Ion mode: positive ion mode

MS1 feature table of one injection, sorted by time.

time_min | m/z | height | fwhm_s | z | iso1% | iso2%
2.00 | 182.975 | 1.2e1 | 4 | - | - | -
2.01 | 241.156 | 3.7e1 | 4 | - | - | -
2.01 | 114.970 | 1.3e1 | 6 | - | - | -
2.01 | 117.936 | 1.2e1 | 7 | - | - | -
2.04 | 114.074 | 1.2e1 | 9 | - | - | -
2.05 | 133.105 | 6.9e1 | 3 | - | - | -
2.05 | 284.102 | 4.2e1 | 2 | - | - | -
2.08 | 128.952 | 4.3e1 | 14 | - | - | -
2.09 | 117.939 | 1.3e1 | 5 | - | - | -
2.09 | 136.065 | 1.3e1 | 3 | - | - | -
2.10 | 112.959 | 1.2e1 | 4 | - | - | -
2.11 | 113.965 | 4.9e1 | 12 | - | - | -
2.13 | 171.025 | 2.5e1 | 4 | - | - | -
2.13 | 153.024 | 1.8e1 | 4 | - | - | -
2.14 | 186.961 | 2.6e1 | 10 | - | - | -
2.16 | 128.949 | 3.8e1 | 3 | - | - | -
2.16 | 268.104 | 1.3e1 | 3 | - | - | -
2.16 | 141.960 | 6.1e1 | 30 | - | - | -
2.18 | 114.971 | 2.1e1 | 7 | - | - | -
2.19 | 111.018 | 1.4e1 | 4 | - | - | -
2.20 | 481.104 | 3.8e1 | 3 | - | - | -
2.23 | 145.935 | 2.3e1 | 5 | - | - | -
2.25 | 111.020 | 1.2e1 | 2 | - | - | -
2.25 | 163.095 | 1.1e1 | 4 | - | - | -
2.27 | 160.075 | 5.1e1 | 4 | - | - | -
2.27 | 203.140 | 3.5e1 | 3 | - | - | -
2.27 | 112.957 | 1.1e1 | 6 | - | - | -
2.27 | 128.954 | 5.2e1 | 9 | - | - | -
2.30 | 141.055 | 1.1e1 | 2 | - | - | -
2.31 | 539.119 | 2.0e1 | 5 | - | - | -
2.32 | 189.125 | 3.8e1 | 3 | - | - | -
2.32 | 540.110 | 1.2e1 | 4 | - | - | -
2.33 | 111.019 | 1.4e1 | 4 | - | - | -
2.35 | 128.952 | 5.3e1 | 14 | - | - | -
2.38 | 111.024 | 1.4e1 | 6 | - | - | -
2.38 | 159.962 | 1.0e1 | 9 | - | - | -
2.39 | 186.955 | 3.0e1 | 4 | - | - | -
2.40 | 158.003 | 1.4e1 | 5 | - | - | -
2.41 | 112.957 | 1.4e1 | 10 | - | - | -
2.42 | 111.979 | 1.4e1 | 4 | - | - | -
2.43 | 305.117 | 4.0e1 | 2 | - | - | -
2.44 | 115.963 | 1.0e1 | 7 | - | - | -
2.46 | 114.969 | 1.5e1 | 5 | - | - | -
2.49 | 130.967 | 5.3e1 | 44 | - | - | -
2.49 | 141.961 | 4.8e1 | 4 | - | - | -
2.51 | 189.952 | 2.8e1 | 3 | - | - | -
2.52 | 219.967 | 5.3e1 | 2 | - | - | -
2.52 | 247.964 | 3.0e1 | 2 | - | - | -
2.52 | 139.021 | 1.1e1 | 2 | - | - | -
2.52 | 114.074 | 1.1e1 | 6 | - | - | -
2.53 | 158.001 | 1.2e1 | 3 | - | - | -
2.55 | 131.048 | 5.1e1 | 4 | - | - | -
2.55 | 107.051 | 1.0e1 | 4 | - | - | -
2.55 | 131.051 | 4.9e1 | 5 | - | - | -
2.55 | 186.960 | 3.3e1 | 8 | - | - | -
2.59 | 111.981 | 1.3e1 | 7 | - | - | -
2.59 | 117.938 | 1.2e1 | 7 | - | - | -
2.60 | 128.952 | 5.2e1 | 6 | - | - | -
2.61 | 145.936 | 1.6e1 | 7 | - | - | -
2.61 | 206.047 | 1.3e1 | 4 | - | - | -
2.66 | 370.001 | 5.3e1 | 2 | - | - | -
2.66 | 112.954 | 1.3e1 | 5 | - | - | -
2.66 | 149.946 | 1.1e1 | 4 | - | - | -
2.67 | 281.149 | 6.0e1 | 5 | - | - | -
2.67 | 382.166 | 1.4e1 | 4 | - | - | -
2.67 | 143.957 | 1.1e1 | 6 | - | - | -
2.69 | 114.072 | 1.1e1 | 8 | - | - | -
2.70 | 141.960 | 4.4e1 | 15 | - | - | -
2.70 | 112.960 | 1.6e1 | 5 | - | - | -
2.71 | 159.964 | 1.4e1 | 9 | - | - | -
2.71 | 143.957 | 1.1e1 | 6 | - | - | -
2.71 | 404.151 | 1.7e1 | 3 | - | - | -
2.71 | 114.971 | 1.2e1 | 6 | - | - | -
2.72 | 130.969 | 5.7e1 | 18 | - | - | -
2.74 | 130.965 | 4.7e1 | 11 | - | - | -
2.75 | 158.003 | 1.2e1 | 3 | - | - | -
2.76 | 246.150 | 1.3e1 | 3 | - | - | -
2.77 | 115.966 | 1.4e1 | 5 | - | - | -
2.77 | 117.932 | 1.1e1 | 4 | - | - | -
2.79 | 186.956 | 3.3e1 | 12 | - | - | -
2.79 | 159.030 | 2.3e1 | 3 | - | - | -
2.79 | 143.964 | 1.1e1 | 8 | - | - | -
2.80 | 128.954 | 4.5e1 | 13 | - | - | -
2.81 | 141.957 | 4.7e1 | 8 | - | - | -
2.82 | 111.019 | 2.4e1 | 15 | - | - | -
2.86 | 159.020 | 2.3e1 | 5 | - | - | -
2.86 | 112.958 | 1.8e1 | 9 | - | - | -
2.88 | 111.981 | 1.1e1 | 6 | - | - | -
2.89 | 111.986 | 1.4e1 | 6 | - | - | -
2.91 | 128.951 | 5.3e1 | 25 | - | - | -
2.91 | 114.968 | 1.2e1 | 12 | - | - | -
2.92 | 115.968 | 1.5e1 | 6 | - | - | -
2.93 | 141.959 | 4.2e1 | 6 | - | - | -
2.93 | 135.101 | 2.9e1 | 3 | - | - | -
2.93 | 314.177 | 2.6e1 | 3 | - | - | -
2.93 | 159.961 | 1.0e1 | 4 | - | - | -
2.94 | 111.015 | 2.2e1 | 7 | - | - | -
2.94 | 168.064 | 1.7e1 | 3 | - | - | -
3.00 | 113.964 | 5.6e1 | 33 | - | - | -
3.01 | 128.949 | 3.9e1 | 4 | - | - | -
3.01 | 186.958 | 3.7e1 | 6 | - | - | -
3.03 | 143.959 | 1.6e1 | 6 | - | - | -
3.04 | 298.097 | 5.5e1 | 5 | - | - | -
3.07 | 111.020 | 2.7e1 | 3 | - | - | -
3.07 | 111.979 | 1.5e1 | 10 | - | - | -
3.07 | 159.968 | 1.0e1 | 3 | - | - | -
3.09 | 236.151 | 1.1e1 | 3 | - | - | -
3.10 | 112.957 | 1.7e1 | 7 | - | - | -
3.11 | 757.187 | 4.6e1 | 4 | - | - | -
3.11 | 229.151 | 3.1e1 | 5 | - | - | -
3.11 | 114.967 | 1.6e1 | 4 | - | - | -
3.13 | 110.018 | 1.1e1 | 4 | - | - | -
3.15 | 182.975 | 1.5e1 | 3 | - | - | -
3.15 | 112.961 | 1.1e1 | 4 | - | - | -
3.15 | 130.967 | 6.2e1 | 40 | - | - | -
3.15 | 114.075 | 1.5e1 | 5 | - | - | -
3.15 | 158.006 | 1.3e1 | 4 | - | - | -
3.16 | 141.957 | 4.2e1 | 9 | - | - | -
3.16 | 100.509 | 1.0e1 | 4 | - | - | -
3.18 | 114.973 | 1.6e1 | 3 | - | - | -
3.19 | 209.091 | 1.7e1 | 4 | - | - | -
3.19 | 117.933 | 1.0e1 | 3 | - | - | -
3.20 | 192.061 | 2.7e1 | 4 | - | - | -
3.23 | 787.187 | 1.8e1 | 4 | - | - | -
3.24 | 599.160 | 1.3e1 | 5 | - | - | -
3.24 | 110.015 | 1.2e1 | 6 | - | - | -
3.25 | 156.971 | 1.3e1 | 4 | - | - | -
3.28 | 112.013 | 1.1e1 | 7 | - | - | -
3.30 | 141.956 | 3.8e1 | 4 | - | - | -
3.30 | 158.001 | 1.5e1 | 4 | - | - | -
3.31 | 111.020 | 2.9e1 | 8 | - | - | -
3.33 | 117.940 | 1.5e1 | 5 | - | - | -
3.34 | 265.154 | 5.3e1 | 3 | - | - | -
3.34 | 186.955 | 3.4e1 | 4 | - | - | -
3.37 | 100.507 | 1.5e1 | 8 | - | - | -
3.38 | 115.966 | 1.9e1 | 13 | - | - | -
3.38 | 190.048 | 1.8e1 | 3 | - | - | -
3.38 | 163.095 | 1.4e1 | 4 | - | - | -
3.39 | 599.162 | 2.3e1 | 4 | - | - | -
3.39 | 112.019 | 1.2e1 | 4 | - | - | -
3.40 | 141.960 | 4.4e1 | 25 | - | - | -
3.44 | 128.952 | 6.1e1 | 45 | - | - | -
3.45 | 169.974 | 1.1e1 | 5 | - | - | -
3.46 | 145.934 | 1.9e1 | 10 | - | - | -
3.46 | 112.956 | 1.4e1 | 10 | - | - | -
3.47 | 787.236 | 3.8e1 | 3 | 1 | 34 | -
3.48 | 112.016 | 1.7e1 | 4 | - | - | -
3.50 | 112.961 | 1.4e1 | 11 | - | - | -
3.50 | 156.960 | 1.1e1 | 6 | - | - | -
3.51 | 113.965 | 6.5e1 | 50 | - | - | -
3.51 | 611.158 | 4.9e1 | 3 | - | - | -
3.51 | 111.019 | 2.9e1 | 12 | - | - | -
3.52 | 130.969 | 5.3e1 | 4 | - | - | -
3.52 | 115.969 | 1.2e1 | 7 | - | - | -
3.55 | 186.956 | 3.7e1 | 7 | - | - | -
3.56 | 158.004 | 1.5e1 | 5 | - | - | -
3.56 | 111.980 | 1.5e1 | 7 | - | - | -
3.56 | 163.100 | 1.5e1 | 5 | - | - | -
3.57 | 171.991 | 1.0e1 | 4 | - | - | -
3.59 | 295.129 | 2.4e1 | 3 | - | - | -
3.60 | 609.111 | 2.1e1 | 2 | - | - | -
3.61 | 603.134 | 6.6e1 | 3 | - | - | -
3.61 | 607.601 | 4.6e1 | 3 | - | - | -
3.61 | 635.068 | 3.8e1 | 2 | - | - | -
3.62 | 693.071 | 5.6e1 | 3 | - | - | -
3.63 | 130.161 | 2.5e1 | 3 | - | - | -
3.64 | 115.962 | 1.5e1 | 8 | - | - | -
3.64 | 100.508 | 1.3e1 | 7 | - | - | -
3.64 | 141.960 | 4.5e1 | 9 | - | - | -
3.64 | 100.511 | 1.1e1 | 3 | - | - | -
3.66 | 436.175 | 3.8e1 | 7 | - | - | -
3.67 | 449.103 | 3.4e1 | 4 | - | - | -
3.67 | 145.936 | 1.8e1 | 3 | - | - | -
3.67 | 114.967 | 1.6e1 | 3 | - | - | -
3.67 | 495.284 | 1.2e1 | 4 | - | - | -
3.68 | 479.078 | 1.1e1 | 3 | - | - | -
3.70 | 147.045 | 2.2e1 | 3 | - | - | -
3.70 | 406.166 | 1.6e1 | 4 | - | - | -
3.71 | 744.206 | 1.9e1 | 3 | - | - | -
3.72 | 243.048 | 2.3e1 | 3 | - | - | -
3.73 | 141.960 | 3.4e1 | 5 | - | - | -
3.73 | 401.164 | 2.3e1 | 6 | - | - | -
3.75 | 186.959 | 3.2e1 | 13 | - | - | -
3.76 | 112.016 | 1.5e1 | 19 | - | - | -
3.77 | 265.151 | 2.8e1 | 3 | - | - | -
3.77 | 156.960 | 1.1e1 | 4 | - | - | -
3.78 | 743.195 | 2.0e1 | 4 | - | - | -
3.79 | 158.003 | 1.2e1 | 5 | - | - | -
3.80 | 608.102 | 7.0e1 | 2 | - | - | -
3.80 | 597.148 | 5.7e1 | 3 | - | - | -
3.80 | 607.607 | 5.6e1 | 4 | - | - | -
3.80 | 675.088 | 2.9e1 | 3 | - | - | -
3.80 | 318.038 | 2.6e1 | 3 | - | - | -
3.80 | 461.110 | 1.5e1 | 2 | - | - | -
3.81 | 608.612 | 3.9e1 | 4 | 2 | 95 | -
3.81 | 1163.283 | 3.1e1 | 3 | - | - | -
3.81 | 675.077 | 2.8e1 | 6 | - | - | -
3.81 | 634.559 | 2.1e1 | 4 | - | - | -
3.81 | 632.075 | 1.1e1 | 4 | - | - | -
3.82 | 114.075 | 1.1e1 | 7 | - | - | -
3.85 | 141.958 | 3.9e1 | 9 | - | - | -
3.85 | 186.956 | 3.8e1 | 5 | - | - | -
3.86 | 473.250 | 1.2e1 | 3 | - | - | -
3.86 | 1214.180 | 3.1e1 | 3 | - | - | -
3.87 | 579.139 | 5.3e1 | 3 | - | - | -
3.87 | 111.983 | 1.6e1 | 5 | - | - | -
3.89 | 619.069 | 3.4e1 | 4 | - | - | -
3.92 | 524.146 | 1.8e1 | 3 | - | - | -
3.92 | 627.161 | 4.7e1 | 4 | - | - | -
3.92 | 333.039 | 3.0e1 | 4 | - | - | -
3.92 | 970.146 | 1.3e1 | 2 | - | - | -
3.92 | 625.148 | 1.1e1 | 4 | - | - | -
3.93 | 406.169 | 1.3e1 | 3 | - | - | -
3.93 | 705.085 | 1.1e1 | 4 | - | - | -
3.94 | 644.139 | 3.4e1 | 3 | - | - | -
3.94 | 663.068 | 1.6e1 | 3 | - | - | -
3.94 | 325.051 | 1.0e1 | 3 | - | - | -
3.96 | 332.225 | 1.3e1 | 4 | - | - | -
3.97 | 112.961 | 1.6e1 | 5 | - | - | -
3.97 | 115.965 | 1.4e1 | 3 | - | - | -
3.97 | 757.209 | 3.1e1 | 3 | - | - | -
3.98 | 111.017 | 3.0e1 | 11 | - | - | -
3.98 | 112.014 | 1.6e1 | 5 | - | - | -
4.00 | 582.153 | 2.8e1 | 6 | - | - | -
4.00 | 117.936 | 1.1e1 | 3 | - | - | -
4.02 | 130.966 | 6.7e1 | 43 | - | - | -
4.02 | 145.931 | 1.4e1 | 6 | - | - | -
4.02 | 355.069 | 1.3e1 | 4 | - | - | -
4.02 | 111.980 | 1.1e1 | 3 | - | - | -
4.03 | 186.956 | 3.5e1 | 8 | - | - | -
4.03 | 115.966 | 1.4e1 | 7 | - | - | -
4.03 | 652.804 | 3.8e1 | 3 | 2 | 87 | -
4.03 | 110.014 | 1.0e1 | 7 | - | - | -
4.04 | 272.111 | 2.1e1 | 5 | - | - | -
4.04 | 604.122 | 1.0e1 | 5 | - | - | -
4.05 | 618.568 | 1.9e1 | 3 | - | - | -
4.06 | 1695.461 | 4.6e1 | 2 | - | - | -
4.06 | 659.088 | 2.5e1 | 4 | - | - | -
4.06 | 310.037 | 2.2e1 | 3 | - | - | -
4.07 | 1184.207 | 3.9e1 | 3 | - | - | -
4.07 | 603.125 | 1.9e1 | 4 | - | - | -
4.07 | 597.151 | 1.0e1 | 5 | - | - | -
4.08 | 727.210 | 5.7e1 | 3 | - | - | -
4.08 | 1295.207 | 3.4e1 | 2 | - | - | -
4.08 | 433.101 | 1.1e1 | 6 | - | - | -
4.09 | 787.219 | 3.9e1 | 3 | - | - | -
4.09 | 677.124 | 2.2e1 | 3 | - | - | -
4.10 | 481.984 | 1.5e1 | 3 | - | - | -
4.12 | 612.146 | 3.0e1 | 4 | - | - | -
4.13 | 448.097 | 6.9e1 | 4 | - | - | -
4.15 | 619.074 | 4.9e1 | 5 | - | - | -
4.15 | 773.189 | 3.6e1 | 4 | - | - | -
4.15 | 100.508 | 1.1e1 | 16 | - | - | -
4.16 | 1129.306 | 3.8e1 | 4 | - | - | -
4.16 | 618.568 | 2.1e1 | 2 | - | - | -
4.16 | 659.089 | 2.1e1 | 4 | - | - | -
4.16 | 112.959 | 1.4e1 | 4 | - | - | -
4.17 | 618.074 | 5.4e1 | 4 | - | - | -
4.17 | 603.106 | 2.8e1 | 3 | - | - | -
4.17 | 900.646 | 1.4e1 | 3 | - | - | -
4.18 | 114.971 | 1.2e1 | 9 | - | - | -
4.18 | 331.043 | 1.1e1 | 4 | - | - | -
4.19 | 159.101 | 1.9e1 | 6 | - | - | -
4.20 | 181.050 | 3.5e1 | 4 | - | - | -
4.20 | 115.970 | 1.7e1 | 5 | - | - | -
4.22 | 177.056 | 1.5e1 | 3 | - | - | -
4.23 | 141.961 | 4.1e1 | 8 | - | - | -
4.23 | 186.956 | 4.1e1 | 20 | - | - | -
4.23 | 634.232 | 1.7e1 | 4 | - | - | -
4.26 | 128.951 | 4.4e1 | 7 | - | - | -
4.27 | 341.135 | 1.2e1 | 3 | - | - | -
4.28 | 650.082 | 4.4e1 | 3 | - | - | -
4.28 | 597.739 | 2.2e1 | 5 | - | - | -
4.29 | 651.085 | 4.3e1 | 3 | - | - | -
4.29 | 596.696 | 3.0e1 | 4 | - | - | -
4.29 | 1211.306 | 2.9e1 | 3 | - | - | -
4.30 | 633.112 | 2.4e1 | 2 | - | - | -
4.30 | 694.069 | 1.2e1 | 4 | - | - | -
4.30 | 115.963 | 1.1e1 | 5 | - | - | -
4.30 | 945.158 | 1.4e1 | 3 | - | - | -
4.31 | 111.982 | 2.1e1 | 14 | - | - | -
4.34 | 114.975 | 1.1e1 | 4 | - | - | -
4.36 | 111.019 | 4.2e1 | 40 | - | - | -
4.36 | 741.194 | 2.3e1 | 4 | - | - | -
4.38 | 141.959 | 3.8e1 | 8 | - | - | -
4.38 | 158.001 | 1.2e1 | 8 | - | - | -
4.39 | 179.069 | 6.8e1 | 4 | - | - | -
4.39 | 779.171 | 5.7e1 | 3 | - | - | -
4.39 | 147.046 | 2.0e1 | 4 | - | - | -
4.39 | 114.969 | 1.0e1 | 3 | - | - | -
4.40 | 105.035 | 4.2e1 | 3 | - | - | -
4.40 | 665.083 | 1.9e1 | 3 | - | - | -
4.40 | 579.181 | 1.0e1 | 5 | - | - | -
4.41 | 112.014 | 1.5e1 | 5 | - | - | -
4.42 | 809.182 | 4.2e1 | 4 | - | - | -
4.42 | 840.118 | 3.1e1 | 3 | - | - | -
4.42 | 559.059 | 2.5e1 | 4 | - | - | -
4.42 | 1465.309 | 2.1e1 | 4 | - | - | -
4.42 | 560.053 | 1.1e1 | 3 | - | - | -
4.43 | 1302.257 | 5.9e1 | 3 | 1 | 88 | -
4.43 | 128.951 | 4.8e1 | 7 | - | - | -
4.43 | 340.048 | 2.5e1 | 5 | - | - | -
4.43 | 628.522 | 2.5e1 | 4 | - | - | -
4.43 | 657.163 | 1.6e1 | 3 | - | - | -
4.43 | 623.117 | 1.5e1 | 4 | - | - | -
4.43 | 842.144 | 1.4e1 | 4 | - | - | -
4.43 | 724.098 | 1.4e1 | 3 | - | - | -
4.43 | 802.161 | 1.1e1 | 4 | - | - | -
4.46 | 139.983 | 1.1e1 | 5 | - | - | -
4.47 | 158.004 | 1.7e1 | 3 | - | - | -
4.48 | 169.976 | 2.2e1 | 10 | - | - | -
4.48 | 115.966 | 1.4e1 | 11 | - | - | -
4.50 | 771.194 | 2.8e1 | 3 | - | - | -
4.50 | 145.931 | 1.7e1 | 7 | - | - | -
4.50 | 736.746 | 1.5e1 | 4 | - | - | -
4.50 | 374.240 | 1.3e1 | 4 | - | - | -
4.52 | 565.164 | 2.4e1 | 4 | - | - | -
4.52 | 627.178 | 1.1e1 | 3 | - | - | -
4.52 | 653.133 | 6.4e1 | 3 | - | - | -
4.52 | 716.125 | 2.1e1 | 4 | - | - | -
4.53 | 141.962 | 4.5e1 | 3 | - | - | -
4.53 | 577.154 | 2.2e1 | 7 | - | - | -
4.54 | 114.972 | 1.4e1 | 3 | - | - | -
4.55 | 115.964 | 1.4e1 | 5 | - | - | -
4.55 | 597.183 | 1.1e1 | 7 | - | - | -
4.56 | 143.963 | 1.0e1 | 5 | - | - | -
4.59 | 757.200 | 5.2e1 | 3 | - | - | -
4.59 | 158.005 | 1.9e1 | 3 | - | - | -
4.59 | 100.510 | 1.1e1 | 2 | - | - | -
4.60 | 128.953 | 5.6e1 | 12 | - | - | -
4.60 | 111.977 | 1.8e1 | 3 | - | - | -
4.61 | 787.210 | 4.6e1 | 4 | - | - | -
4.61 | 186.959 | 3.8e1 | 8 | - | - | -
4.61 | 112.959 | 1.7e1 | 10 | - | - | -
4.61 | 115.969 | 1.7e1 | 6 | - | - | -
4.61 | 156.967 | 1.3e1 | 11 | - | - | -
4.63 | 163.129 | 2.9e1 | 4 | - | - | -
4.64 | 347.166 | 6.7e1 | 4 | - | - | -
4.65 | 538.223 | 6.2e1 | 3 | - | - | -
4.65 | 358.143 | 5.7e1 | 4 | - | - | -
4.65 | 312.127 | 2.4e1 | 3 | - | - | -
4.66 | 669.160 | 4.7e1 | 3 | - | - | -
4.66 | 137.061 | 2.5e1 | 3 | - | - | -
4.66 | 145.932 | 2.1e1 | 7 | - | - | -
4.67 | 787.199 | 4.5e1 | 5 | - | - | -
4.67 | 543.185 | 3.2e1 | 4 | - | - | -
4.67 | 171.990 | 1.1e1 | 5 | - | - | -
4.67 | 610.180 | 1.0e1 | 4 | - | - | -
4.68 | 540.244 | 2.5e1 | 4 | - | - | -
4.69 | 148.050 | 2.6e1 | 3 | - | - | -
4.69 | 375.002 | 2.3e1 | 4 | - | - | -
4.69 | 115.966 | 1.7e1 | 4 | - | - | -
4.69 | 100.508 | 1.3e1 | 7 | - | - | -
4.71 | 145.928 | 1.2e1 | 4 | - | - | -
4.73 | 451.123 | 2.0e1 | 3 | - | - | -
4.74 | 114.073 | 1.1e1 | 3 | - | - | -
4.75 | 159.962 | 1.6e1 | 12 | - | - | -
4.78 | 115.962 | 1.7e1 | 5 | - | - | -
4.79 | 801.231 | 2.9e1 | 3 | - | - | -
4.80 | 186.955 | 3.5e1 | 7 | - | - | -
4.81 | 112.014 | 2.3e1 | 6 | - | - | -
4.82 | 207.065 | 2.9e1 | 2 | - | - | -
4.84 | 112.959 | 1.5e1 | 5 | - | - | -
4.85 | 448.093 | 1.1e1 | 3 | - | - | -
4.85 | 195.065 | 1.1e1 | 5 | - | - | -
4.85 | 823.202 | 6.5e1 | 4 | - | - | -
4.85 | 855.138 | 5.0e1 | 2 | 1 | 47 | -
4.85 | 1624.332 | 2.4e1 | 5 | - | - | -
4.85 | 812.660 | 2.1e1 | 3 | - | - | -
4.86 | 177.057 | 5.7e1 | 4 | - | - | -
4.86 | 795.131 | 4.2e1 | 3 | - | - | -
4.86 | 1625.310 | 1.5e1 | 5 | - | - | -
4.86 | 100.504 | 1.3e1 | 4 | - | - | -
4.87 | 1594.339 | 2.7e1 | 4 | - | - | -
4.87 | 774.596 | 2.4e1 | 4 | - | - | -
4.87 | 809.622 | 1.1e1 | 4 | - | - | -
4.88 | 413.061 | 3.6e1 | 5 | - | - | -
4.88 | 648.078 | 2.6e1 | 5 | - | - | -
4.89 | 797.673 | 2.3e1 | 4 | - | - | -
4.90 | 110.016 | 1.7e1 | 19 | - | - | -
4.90 | 111.983 | 2.4e1 | 19 | - | - | -
4.91 | 347.075 | 5.8e1 | 3 | - | - | -
4.93 | 184.976 | 1.1e1 | 3 | - | - | -
4.94 | 141.961 | 4.7e1 | 5 | - | - | -
4.95 | 207.072 | 1.9e1 | 5 | - | - | -
4.95 | 100.510 | 1.4e1 | 4 | - | - | -
4.95 | 169.976 | 1.4e1 | 8 | - | - | -
4.95 | 156.969 | 1.1e1 | 5 | - | - | -
4.96 | 595.167 | 3.6e1 | 7 | - | - | -
4.96 | 579.169 | 2.2e1 | 5 | - | - | -
4.96 | 110.020 | 1.5e1 | 8 | - | - | -
4.96 | 579.176 | 2.3e1 | 5 | - | - | -
4.97 | 182.191 | 4.4e1 | 6 | - | - | -
4.98 | 100.507 | 1.5e1 | 9 | - | - | -
4.99 | 671.195 | 6.5e1 | 4 | - | - | -
4.99 | 158.001 | 1.1e1 | 4 | - | - | -
5.00 | 672.189 | 2.6e1 | 5 | - | - | -
5.01 | 595.159 | 3.8e1 | 7 | - | - | -
5.01 | 112.016 | 2.1e1 | 17 | - | - | -
5.01 | 171.991 | 1.7e1 | 11 | - | - | -
